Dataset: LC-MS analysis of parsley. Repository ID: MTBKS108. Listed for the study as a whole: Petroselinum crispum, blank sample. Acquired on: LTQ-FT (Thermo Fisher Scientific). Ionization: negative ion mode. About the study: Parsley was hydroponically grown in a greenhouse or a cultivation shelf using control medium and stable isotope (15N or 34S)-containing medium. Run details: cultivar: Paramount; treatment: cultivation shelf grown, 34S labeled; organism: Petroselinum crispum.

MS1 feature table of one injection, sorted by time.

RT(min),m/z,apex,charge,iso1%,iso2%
33.24,747.2354,3.3e4,1,40,-
33.24,447.1508,2.3e4,1,24,-
33.28,877.2978,6.2e4,1,40,12
33.28,557.1723,5.3e4,1,22,-
33.28,855.3144,3.8e4,1,35,-
33.28,565.1775,3.7e4,1,21,-
33.28,494.1516,3.3e4,1,17,-
33.28,667.2094,2.1e4,1,34,-
33.32,345.1190,1.3e5,1,14,-
33.32,769.2767,8.3e4,1,32,8
33.32,641.1921,5.6e4,1,29,-
33.32,863.3200,3.2e4,1,51,-
33.32,587.1254,2.2e4,1,23,-
33.40,881.3286,7.3e4,1,46,13
33.40,515.2345,2.7e4,1,23,-
33.52,541.2501,2.6e4,1,28,-
33.60,395.1921,4.8e4,1,20,-
33.60,323.1347,2.4e4,1,16,-
33.63,425.1663,1.2e5,1,17,-
33.63,829.3346,3.3e4,1,34,-
33.63,379.1609,3.1e4,1,18,-
33.67,405.1766,7.2e4,1,17,8
33.67,451.1821,4.5e4,1,20,-
33.67,601.0885,2.7e4,1,18,-
33.67,765.2459,2.4e4,1,37,-
33.67,837.2672,2.2e4,1,36,-
33.70,931.4028,1.1e5,1,41,11
33.70,899.3402,7.5e4,1,41,14
33.70,659.2024,2.4e4,1,27,-
33.73,481.2292,7.3e4,1,23,-
33.76,1061.3372,5.5e4,1,42,17
33.79,414.1041,6.0e4,1,24,-
33.82,927.3714,1.1e5,1,46,13
33.82,895.3089,9.6e4,1,37,-
33.82,655.1713,3.5e4,1,20,-
33.86,973.3779,2.6e4,1,54,-
33.86,579.1571,2.2e4,-,-,-
33.90,904.2803,1.2e5,-,-,-
33.90,781.2778,7.8e4,1,34,-
33.90,335.1347,5.5e4,1,18,-
33.90,253.0929,3.1e4,-,-,-
33.94,929.3144,3.5e4,1,39,-
33.94,655.1349,2.6e4,1,33,-
33.97,703.3033,6.9e4,1,31,-
33.97,529.1776,4.9e4,1,29,-
33.97,833.2356,2.6e4,1,39,-
33.97,1223.3333,2.4e4,1,52,-
33.97,457.1563,2.2e4,-,-,-
34.00,475.1459,3.4e4,-,-,-
34.00,471.2083,2.7e4,-,-,-
34.00,1131.3073,2.4e4,1,61,-
34.04,755.2619,8.4e4,1,28,-
34.04,965.2783,7.3e4,1,36,-
34.04,539.1983,6.7e4,1,26,-
34.04,285.0616,4.8e4,-,-,-
34.04,437.2029,2.9e4,-,-,-
34.04,811.3605,2.2e4,1,23,-
34.08,731.2041,4.8e4,1,42,-
34.08,825.3028,3.9e4,1,34,-
34.08,477.1616,3.1e4,-,-,-
34.08,743.2044,3.0e4,1,31,-
34.08,523.1670,2.3e4,-,-,-
34.08,690.9200,2.2e4,-,-,-
34.11,457.1352,1.0e5,1,22,-
34.11,504.1443,7.0e4,-,-,-
34.11,905.2830,3.5e4,-,-,-
34.11,614.1678,3.2e4,-,-,-
34.11,907.3084,3.1e4,-,-,-
34.11,923.3039,3.0e4,1,45,-
34.11,690.9363,2.4e4,-,-,-
34.15,769.2775,4.5e4,-,-,-
34.15,959.6889,3.0e4,-,-,-
34.15,413.1560,2.4e4,-,-,-
34.18,253.0929,3.4e4,-,-,-
34.18,435.1873,2.9e4,-,-,-
34.18,897.2641,2.6e4,-,-,-
34.22,1127.6521,2.8e4,-,-,-
34.22,863.2826,2.4e4,1,42,-
34.25,501.1828,6.6e4,1,30,-
34.25,570.2406,3.1e4,-,-,-
34.25,455.1769,2.6e4,-,-,-
34.28,871.3446,7.3e4,1,42,12
34.28,519.2148,4.4e4,1,31,-
34.28,235.1186,4.0e4,-,-,-
34.28,849.3606,3.9e4,1,33,-
34.28,395.1922,3.3e4,1,18,-
34.28,788.2408,2.8e4,-,-,-
34.28,481.1366,2.4e4,-,-,-
34.28,515.2346,2.3e4,-,-,-
34.28,749.3087,2.3e4,-,-,-
34.28,518.8403,2.2e4,-,-,-
34.31,565.2503,6.3e4,1,28,-
34.31,403.1378,6.1e4,1,20,32
34.31,606.2406,5.1e4,-,-,-
34.31,962.2559,3.9e4,-,-,-
34.31,967.4311,3.7e4,-,-,-
34.31,413.1574,3.6e4,1,14,-
34.31,1120.6268,3.1e4,-,-,-
34.31,413.1738,3.0e4,1,20,-
34.31,497.1279,2.9e4,-,-,-
34.31,1122.3746,2.6e4,-,-,-
34.31,485.1877,2.4e4,-,-,-
34.31,1125.8874,2.4e4,-,-,-
34.31,482.1037,2.1e4,-,-,-
34.34,430.1567,1.3e5,1,17,-
34.34,991.3305,2.3e4,1,41,-
34.34,717.2821,2.2e4,-,-,-
34.38,641.1724,5.1e4,1,29,-
34.38,697.2557,4.5e4,1,35,-
34.38,507.1721,2.7e4,-,-,-
34.41,393.1766,1.2e5,1,18,-
34.41,731.2613,8.5e4,1,30,-
34.41,281.1241,8.1e4,1,14,-
34.41,623.1617,7.1e4,1,31,-
34.41,463.1459,3.6e4,-,-,-
34.41,525.2191,2.8e4,-,-,-
34.45,417.1402,6.1e4,1,20,-
34.49,503.1771,5.8e4,1,26,-
34.49,449.2028,4.7e4,1,26,-
34.49,285.0616,3.1e4,1,17,-
34.52,329.0878,4.2e4,1,16,-
34.55,585.1461,2.2e4,-,-,-
34.58,527.2346,8.1e4,1,22,-
34.58,663.2141,4.8e4,1,27,-
34.58,847.2153,4.4e4,1,37,9
34.58,793.3137,3.1e4,1,35,-
34.58,497.1512,2.2e4,-,-,-
34.62,647.2555,4.6e4,1,31,-
34.62,453.1612,2.4e4,1,17,-
34.62,781.3133,2.4e4,1,44,-
34.65,607.1881,7.2e4,1,27,-
34.65,691.3024,5.3e4,1,29,7
34.69,671.3131,2.7e4,1,36,-
34.72,631.2457,6.0e4,1,31,-
34.72,407.0455,3.1e4,-,-,-
34.72,341.0876,2.2e4,-,-,-
34.72,593.2087,2.2e4,-,-,-
34.76,509.2240,4.1e4,1,21,-
34.76,585.1825,3.0e4,1,30,-
34.76,469.1563,2.5e4,-,-,-
34.76,391.1608,2.3e4,1,24,-
34.79,609.2402,4.5e4,1,29,-
34.79,285.0979,3.5e4,1,14,-
34.82,717.1881,7.9e4,1,33,8
34.90,471.2083,5.8e4,1,20,-
34.90,749.3448,3.8e4,1,29,-
34.94,933.2881,3.1e4,1,48,-
34.94,761.3085,2.6e4,1,37,-
34.97,749.3083,3.5e4,1,36,-
34.97,725.2504,2.8e4,1,28,-
34.97,841.2988,2.1e4,1,36,-
35.00,711.2719,2.5e4,1,36,-
35.00,541.2136,2.2e4,1,28,-
35.03,665.2296,4.9e4,1,34,-
35.06,437.1663,8.9e4,1,22,-
35.06,435.1871,2.4e4,1,20,-
35.10,481.1927,6.0e4,1,19,-
35.10,343.1033,2.5e4,-,-,-
35.13,835.2148,8.2e4,1,38,-
35.13,519.1354,2.4e4,1,22,-
35.16,561.1459,9.3e4,1,26,-
35.16,517.1198,7.7e4,1,26,-
35.16,517.1562,6.3e4,1,20,-
35.16,843.2775,4.0e4,1,36,-
35.16,901.3192,2.4e4,1,51,-
35.16,935.2309,2.2e4,-,-,-
35.20,507.2083,3.5e4,-,-,-
35.20,563.1617,3.4e4,1,25,-
35.20,935.2674,2.2e4,1,37,-
35.23,525.2190,2.9e4,1,28,-
35.26,539.1980,6.5e4,1,26,-
35.26,477.1614,3.2e4,1,27,-
35.26,391.1610,2.8e4,-,-,-
35.29,387.1295,4.2e4,1,17,-
35.29,813.3029,3.1e4,1,42,-
35.29,253.0929,2.8e4,-,-,-
35.32,871.3449,3.0e4,1,37,-
35.32,615.2138,2.7e4,1,21,-
35.35,681.2606,4.7e4,1,37,-
35.35,427.1820,3.0e4,1,24,-
35.35,511.1458,2.5e4,1,27,-
35.38,285.0615,3.4e4,1,17,-
35.38,409.1715,2.2e4,-,-,-
35.45,655.1513,3.7e4,1,34,-
35.45,709.2924,3.7e4,1,31,-
35.45,569.2450,2.2e4,1,24,-
35.49,455.0973,4.9e4,1,19,-
35.49,659.2766,4.6e4,1,33,9
35.53,587.2556,8.0e4,1,29,-
35.53,485.1876,4.5e4,1,19,-
35.53,805.3348,3.5e4,1,38,-
35.53,440.1297,2.2e4,1,20,-
35.56,749.3084,3.2e4,1,33,-
35.60,835.3451,1.2e5,1,37,9
35.60,761.3081,5.4e4,1,34,-
35.60,393.1766,3.6e4,1,19,-
35.60,442.1566,3.4e4,1,15,-
35.60,777.3395,3.4e4,1,38,-
35.60,369.0827,3.3e4,1,22,-
35.60,885.3604,2.9e4,1,45,-
